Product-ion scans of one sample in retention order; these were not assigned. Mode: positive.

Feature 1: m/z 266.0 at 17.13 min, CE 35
249.0 : 100.00

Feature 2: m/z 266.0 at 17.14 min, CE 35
249.1 : 100.00

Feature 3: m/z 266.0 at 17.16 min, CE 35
180.2 : 2.02, 249.1 : 100.00

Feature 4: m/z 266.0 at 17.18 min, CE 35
249.1 : 100.00

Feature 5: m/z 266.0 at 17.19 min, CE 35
249.0 : 100.00

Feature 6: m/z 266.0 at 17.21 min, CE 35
249.0 : 100.00

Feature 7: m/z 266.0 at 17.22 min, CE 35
249.1 : 100.00

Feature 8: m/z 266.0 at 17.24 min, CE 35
249.0 : 100.00

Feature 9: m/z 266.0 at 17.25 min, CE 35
249.1 : 100.00

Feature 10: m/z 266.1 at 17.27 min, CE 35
249.0 : 100.00

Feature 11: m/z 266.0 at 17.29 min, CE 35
249.0 : 100.00

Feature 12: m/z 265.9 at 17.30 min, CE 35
249.0 : 100.00

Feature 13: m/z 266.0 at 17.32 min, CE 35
249.0 : 100.00

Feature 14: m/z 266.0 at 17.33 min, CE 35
249.0 : 100.00

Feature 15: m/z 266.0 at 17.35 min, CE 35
249.1 : 100.00

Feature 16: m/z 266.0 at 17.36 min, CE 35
249.1 : 100.00

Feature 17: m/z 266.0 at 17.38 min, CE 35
249.1 : 100.00

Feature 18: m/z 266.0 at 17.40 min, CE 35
249.1 : 100.00

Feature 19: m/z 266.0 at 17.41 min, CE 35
249.0 : 100.00

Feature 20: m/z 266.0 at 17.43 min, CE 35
249.0 : 100.00

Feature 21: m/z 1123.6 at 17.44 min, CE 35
994.6 : 8.93, 995.7 : 3.95, 1037.5 : 3.62, 1038.6 : 2.85, 1065.6 : 100.00
1066.6 : 60.55, 1067.5 : 17.24, 1095.7 : 3.38, 1096.7 : 2.54, 1105.7 : 23.62
1106.7 : 14.29, 1107.8 : 4.50

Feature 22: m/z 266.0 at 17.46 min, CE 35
249.0 : 100.00

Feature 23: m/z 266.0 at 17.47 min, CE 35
249.1 : 100.00

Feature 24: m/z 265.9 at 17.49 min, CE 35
249.2 : 100.00

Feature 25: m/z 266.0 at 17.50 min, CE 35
249.2 : 100.00

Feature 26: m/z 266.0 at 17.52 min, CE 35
249.0 : 100.00

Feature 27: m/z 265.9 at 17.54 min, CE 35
249.1 : 100.00

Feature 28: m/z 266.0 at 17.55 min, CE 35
249.1 : 100.00

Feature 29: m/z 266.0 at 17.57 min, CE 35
249.1 : 100.00

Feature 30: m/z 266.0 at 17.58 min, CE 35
249.1 : 100.00

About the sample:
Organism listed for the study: Lotus japonicus
MS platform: LTQ-FT (Thermo Fisher Scientific)
Sample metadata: tissue: stem; ecotype: B-129; organism: Lotus japonicus
Data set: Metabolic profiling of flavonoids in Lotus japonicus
